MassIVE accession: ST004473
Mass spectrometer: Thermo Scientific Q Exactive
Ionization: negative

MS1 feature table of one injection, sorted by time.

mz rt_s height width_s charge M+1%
293.117 164 1.4e6 3 - -
379.153 164 1.3e6 3 - -
379.117 164 1.3e6 4 - -
427.171 164 1.3e6 3 - -
251.069 164 1.3e6 3 - -
421.164 164 1.2e6 3 - -
277.085 164 1.2e6 3 - -
291.101 164 1.2e6 3 - -
341.138 164 1.1e6 3 - -
281.116 164 1.1e6 2 - -
363.158 164 9.7e5 2 - -
297.111 164 9.0e5 3 - -
381.133 164 8.8e5 4 - -
435.179 164 8.6e5 2 - -
479.206 164 8.5e5 3 - -
323.108 164 8.0e5 2 - -
325.143 164 7.9e5 2 - -
281.097 164 6.7e5 2 - -
423.143 164 6.5e5 4 - -
335.163 164 6.3e5 2 - -
337.123 164 5.8e5 2 - -
311.108 164 5.4e5 2 - -
309.075 164 5.2e5 3 - -
321.075 164 5.0e5 3 - -
351.105 164 4.8e5 3 - -
235.075 164 4.2e5 2 - -
265.121 164 4.2e5 2 - -
483.201 164 4.0e5 3 - -
337.216 164 1.1e6 4 - -
295.132 164 9.2e5 3 - -
367.117 164 8.8e5 3 - -
355.153 164 8.7e5 3 - -
339.158 164 8.4e5 3 - -
237.090 164 8.2e5 2 - -
319.096 164 7.4e5 3 - -
265.085 164 7.1e5 3 - -
469.221 164 6.4e5 2 - -
283.096 164 5.9e5 3 - -
311.091 164 5.3e5 3 - -
439.175 164 4.7e5 3 - -
397.200 164 4.5e5 2 - -
381.150 164 4.4e5 2 - -
409.128 164 4.0e5 3 - -
311.127 164 3.9e5 2 - -
632.302 164 3.4e5 5 - -
237.054 164 1.5e6 3 - -
159.066 164 1.2e6 7 - -
411.180 164 1.0e6 3 - -
524.300 164 8.9e5 6 - -
367.153 164 8.7e5 4 - -
279.065 164 8.2e5 3 - -
273.171 164 7.6e5 5 - -
476.279 164 7.6e5 5 - -
353.174 164 7.0e5 3 - -
437.195 164 6.8e5 3 - -
239.051 164 5.9e5 3 - -
481.185 164 5.1e5 3 - -
383.148 164 4.9e5 3 - -
325.087 164 4.9e5 4 - -
568.268 164 4.1e5 3 - -
620.337 164 4.0e5 2 - -
323.091 165 1.5e6 5 - -
556.318 165 1.3e6 5 1 29
257.176 165 1.2e6 4 - -
840.532 165 9.0e5 41 - -
478.295 165 4.6e5 4 - -
496.268 165 4.4e5 5 - -
842.535 165 4.5e5 39 - -
172.041 165 3.6e5 4 - -
195.043 165 2.9e5 5 - -
581.302 165 1.2e6 5 - -
216.981 166 5.3e5 5 - -
508.341 166 3.8e5 5 - -
604.320 166 3.4e5 3 - -
162.843 166 9.5e5 8 - -
164.840 166 8.4e5 8 - -
166.835 166 3.8e5 7 - -
434.491 167 2.8e5 12 - -
498.325 167 2.6e5 3 - -
462.287 167 2.1e5 2 - -
127.944 167 5.9e5 35 - -
291.210 167 3.5e5 20 - -
275.481 167 3.0e5 19 - -
127.017 167 2.8e5 20 - -
354.986 167 1.4e6 36 - -
462.990 167 1.3e6 38 1 43
250.977 167 1.1e6 37 - -
409.987 167 1.0e6 36 - -
246.983 167 1.0e6 37 - -
460.993 167 8.7e5 37 - -
817.536 167 7.2e5 42 - -
407.989 167 6.8e5 36 - -
358.981 167 6.4e5 35 - -
841.536 167 5.5e5 41 - -
490.490 167 5.1e5 25 - -
384.484 167 4.6e5 18 - -
135.895 167 4.3e5 8 - -
302.982 167 4.1e5 27 - -
252.974 167 3.6e5 36 - -
300.985 167 2.2e5 25 - -
514.994 167 2.2e5 24 - -
543.492 167 2.1e5 20 - -
843.534 167 2.1e5 19 - -
355.985 167 1.1e6 36 - -
108.920 167 1.0e6 37 - -
299.986 167 8.7e5 38 - -
461.991 167 5.0e5 35 - -
436.488 167 4.3e5 21 - -
499.656 167 2.7e5 3 - -
159.030 167 2.6e5 42 - -
195.030 167 2.5e5 7 - -
321.238 167 2.5e5 12 - -
695.334 167 2.2e5 4 - -
303.980 168 1.6e6 37 - -
329.483 168 1.4e6 37 - -
331.480 168 7.0e5 35 - -
357.982 168 6.8e5 36 - -
91.967 168 5.7e5 34 - -
332.479 168 3.0e5 36 - -
498.991 168 2.8e5 5 - -
319.241 168 7.3e5 22 - -
411.984 168 5.8e5 34 - -
353.988 168 4.3e5 36 - -
437.486 168 3.6e5 21 - -
110.917 168 3.4e5 31 - -
146.967 168 3.2e5 35 - -
276.480 168 2.9e5 20 - -
438.485 168 2.3e5 32 - -
487.494 168 2.2e5 23 - -
99.926 168 2.6e5 6 - -
106.923 169 9.2e5 36 - -
199.970 169 7.2e5 38 - -
74.940 169 1.0e6 38 - -
383.485 170 5.2e5 29 - -
210.932 170 2.2e5 23 - -
382.487 171 5.3e5 35 - -
517.990 171 4.3e5 35 - -
596.496 171 2.8e5 28 - -
837.008 171 2.2e5 21 - -
305.977 171 5.8e5 38 - -
491.488 172 3.8e5 18 - -
838.671 172 2.1e5 9 3 80
492.487 172 2.2e5 11 - -
352.989 172 3.8e5 29 - -
328.485 174 1.1e6 36 - -
410.985 174 4.3e5 25 - -
458.996 174 2.3e5 36 - -
327.486 174 6.6e5 36 - -
489.491 174 4.7e5 24 - -
595.498 174 2.8e5 23 - -
515.993 175 4.7e5 35 - -
622.000 175 2.6e5 21 - -
513.996 175 2.3e5 37 - -
435.489 175 3.9e5 27 - -
419.329 175 2.2e5 30 - -
198.954 175 2.1e5 48 - -
597.495 175 2.8e5 20 - -
624.995 175 2.5e5 28 - -
466.984 176 3.6e5 37 - -
623.997 176 2.8e5 27 - -
330.482 176 1.2e6 37 - -
408.988 176 5.1e5 18 - -
134.047 176 2.5e5 55 - -
465.985 176 2.4e5 18 - -
598.493 176 2.2e5 25 - -
500.322 176 2.0e5 10 - -
838.006 176 3.7e5 19 - -
516.991 176 2.8e5 18 - -
694.667 176 2.3e5 9 - -
836.010 177 3.0e5 19 - -
622.998 177 2.4e5 13 - -
385.482 177 2.2e5 27 - -
381.488 177 4.4e5 32 - -
145.051 180 5.0e5 46 - -
488.493 180 3.8e5 36 - -
819.532 180 2.4e5 41 - -
497.659 180 2.0e5 25 - -
175.025 180 2.5e5 23 - -
297.099 184 2.4e5 14 - -
105.038 184 3.3e5 47 - -
103.040 185 3.9e5 49 - -
246.107 185 2.6e5 19 - -
189.041 186 5.7e5 39 - -
464.302 186 4.4e5 16 - -
131.035 186 2.5e5 40 - -
108.029 186 2.6e5 34 - -
123.045 187 2.3e5 25 - -
145.014 187 2.2e5 39 - -
173.082 187 2.2e5 34 - -
218.104 187 1.5e6 24 - -
215.129 188 3.6e5 20 - -
231.124 188 2.7e5 24 - -
289.093 189 2.1e5 31 - -
245.067 189 3.2e5 24 - -
172.106 189 2.1e5 24 - -
131.071 189 2.3e5 45 - -
254.080 191 2.8e5 31 - -
785.003 191 2.0e5 12 - -
277.129 192 2.3e5 35 - -
816.533 193 1.3e6 43 - -
818.530 193 5.3e5 42 - -
151.040 193 2.3e5 69 - -
141.056 194 2.3e5 36 - -
166.051 194 2.0e5 37 - -
792.533 195 5.6e5 42 - -
158.082 195 4.4e5 38 - -
159.086 196 3.7e5 39 - -
178.051 196 2.7e5 18 - -
406.168 196 1.4e6 14 1 27
248.998 196 2.0e5 38 - -
793.536 197 2.8e5 41 - -
144.870 197 2.3e5 31 - -
71.014 197 1.2e6 49 - -
138.020 197 2.3e5 82 - -
123.048 199 4.4e5 38 - -
92.035 199 3.4e5 40 - -
128.035 199 5.3e5 33 - -
146.867 199 2.3e5 26 - -
794.530 199 2.3e5 41 - -
200.932 201 2.4e5 45 - -
844.566 201 4.4e5 39 1 50
106.041 201 3.2e5 1 - -
117.056 201 3.1e5 46 - -
99.009 201 2.8e5 39 - -
816.576 201 2.2e5 23 - -
77.015 201 2.1e5 36 - -
116.072 205 9.9e5 45 - -
75.009 205 8.8e5 53 - -
864.576 205 2.9e5 26 - -
840.577 205 5.0e5 24 1 51
208.935 205 4.3e5 20 - -
868.608 205 2.2e5 23 1 58
118.970 206 2.2e5 41 - -
99.009 206 2.2e5 14 - -
167.066 206 2.0e5 47 - -
116.973 206 6.5e5 50 - -
106.041 206 3.4e5 2 - -
120.038 207 2.4e5 38 - -
130.087 207 1.6e6 46 1 8
96.922 207 6.8e5 52 - -
179.038 207 3.5e5 22 - -
159.066 208 2.7e5 3 - -
119.017 208 3.0e5 21 - -
87.045 210 3.8e5 118 - -
129.005 211 2.0e5 21 - -
94.981 214 3.3e5 17 - -
219.176 214 3.1e5 103 1 16
122.033 219 2.2e5 78 - -
327.233 220 2.3e5 16 - -
279.233 220 1.1e6 12 - -
186.104 220 2.2e5 35 - -
157.997 220 2.0e5 14 - -
396.349 221 2.9e5 23 1 26
130.066 221 2.6e5 20 - -
144.046 222 1.6e6 25 1 9
280.237 222 2.2e5 12 - -
366.250 223 4.6e5 21 - -
269.249 223 4.6e5 13 - -
395.275 223 4.1e5 18 - -
126.905 223 3.9e5 28 - -
135.045 224 6.4e5 29 - -
159.056 224 2.1e5 8 - -
325.185 224 9.2e5 24 - -
367.244 224 7.3e5 20 - -
339.200 224 6.1e5 23 1 20
393.278 224 1.3e6 19 - -
253.218 224 7.4e5 14 1 18
116.929 225 3.3e5 28 - -
312.172 225 2.1e5 23 - -
421.227 225 2.0e5 25 1 26
319.241 225 4.0e5 11 - -
80.917 225 1.5e6 14 - -
291.210 226 2.3e5 13 - -
311.169 227 1.0e6 25 - -
265.148 227 4.4e5 24 - -
78.919 227 1.3e6 13 - -
297.153 227 5.3e5 25 - -
394.281 227 3.3e5 19 - -
372.304 227 2.6e5 21 - -
208.986 229 2.5e5 20 - -
117.019 230 1.5e6 18 1 5
227.202 230 9.5e5 13 1 15
241.218 230 6.1e5 13 - -
255.197 230 5.0e5 13 1 18
161.009 230 9.6e5 16 - -
769.503 230 2.4e5 16 1 48
248.080 230 6.7e5 11 - -
250.001 231 2.0e5 14 - -
323.091 232 2.5e5 17 - -
106.041 232 2.3e5 1 - -
98.949 233 4.6e5 20 - -
223.997 234 6.9e5 9 - -
225.994 234 2.1e5 10 - -
269.212 235 4.9e5 11 1 20
199.170 235 7.9e5 11 1 14
277.130 235 3.8e5 14 1 15
297.244 235 2.7e5 14 - -
293.176 236 8.1e5 13 - -
118.001 236 2.1e5 41 - -
329.153 236 3.3e5 12 1 21
253.085 236 3.3e5 19 - -
245.067 236 2.9e5 23 - -
116.004 236 3.4e5 41 - -
172.041 238 2.9e5 12 - -
289.130 238 6.5e5 15 - -
217.108 238 5.4e5 10 - -
299.078 239 3.1e5 12 - -
171.139 239 6.9e5 11 - -
177.041 239 5.7e5 14 - -
148.040 239 4.6e5 18 - -
299.259 239 2.7e5 8 - -
512.269 239 6.2e5 7 - -
333.092 240 2.7e5 5 - -
241.181 240 2.5e5 8 - -
106.041 240 2.5e5 1 - -
422.163 240 3.5e5 4 - -
149.061 240 3.3e5 6 - -
297.099 240 3.0e5 8 - -
201.041 240 2.9e5 12 - -
189.041 240 4.0e5 17 - -
271.083 240 3.0e5 11 - -
259.082 241 6.8e5 11 - -
163.077 241 3.9e5 6 - -
271.228 241 3.1e5 6 - -
179.035 241 3.0e5 8 - -
555.273 241 2.8e5 5 - -
193.051 241 2.5e5 5 - -
513.272 241 2.2e5 7 - -
311.223 241 2.1e5 6 - -
325.130 241 2.0e5 6 - -
167.035 241 1.4e6 7 1 8
123.045 241 8.6e5 7 - -
275.150 241 4.0e5 5 - -
152.996 241 2.9e5 6 - -
153.056 241 2.4e5 7 - -
329.125 241 2.1e5 8 - -
241.073 241 1.6e6 4 1 14
255.088 241 1.4e6 10 1 13
202.091 241 1.2e6 4 - -
507.273 241 9.7e5 4 1 28
185.082 241 7.8e5 6 - -
185.046 241 6.4e5 8 - -
113.061 241 5.6e5 7 - -
125.061 241 5.1e5 5 - -
159.103 241 4.7e5 3 - -
169.087 241 4.5e5 6 - -
169.051 241 4.4e5 8 - -
243.160 241 4.4e5 7 - -
285.098 241 3.9e5 7 - -
146.025 241 3.9e5 31 - -
275.114 241 3.7e5 23 - -
345.156 241 3.3e5 7 - -
253.108 241 3.2e5 5 - -
225.077 241 3.1e5 6 - -
113.025 241 2.6e5 6 - -
209.155 241 2.1e5 3 - -
289.093 241 2.1e5 8 - -
141.092 241 2.1e5 4 - -
85.029 241 2.1e5 18 - -
339.145 241 2.1e5 3 - -
281.104 241 2.0e5 6 - -
339.182 241 2.0e5 4 - -
271.119 241 1.5e6 5 1 16
265.075 241 1.3e6 4 - -
255.160 241 1.3e6 3 1 15
227.093 241 1.2e6 4 1 12
145.087 241 1.2e6 4 - -
283.155 241 1.1e6 3 1 17
299.150 241 1.0e6 4 1 17
197.082 241 9.3e5 5 - -
239.129 241 9.3e5 4 - -
253.145 241 9.3e5 4 1 18
241.108 241 8.9e5 5 - -
255.124 241 7.8e5 4 - -
269.176 241 7.7e5 3 1 17
211.134 241 7.6e5 3 - -
285.135 241 7.4e5 4 - -
301.130 241 7.1e5 5 - -
287.114 241 6.6e5 9 - -
269.103 241 6.6e5 5 - -
229.145 241 6.1e5 17 - -
229.072 241 6.1e5 6 - -
313.166 241 5.9e5 4 - -
297.135 241 5.9e5 4 - -
297.171 241 5.8e5 4 - -
241.031 241 5.7e5 4 - -
153.092 241 5.7e5 5 - -
239.093 241 5.7e5 5 - -
313.203 241 5.6e5 4 - -
311.127 241 5.4e5 5 - -
269.140 241 5.3e5 4 - -
283.119 241 5.2e5 5 - -
359.172 241 4.9e5 6 - -
229.181 241 4.8e5 3 - -
243.088 241 4.7e5 11 - -
315.182 241 4.6e5 4 - -
283.192 241 4.6e5 6 - -
379.153 241 4.5e5 4 - -
287.187 241 4.4e5 4 - -
199.061 241 4.4e5 7 - -
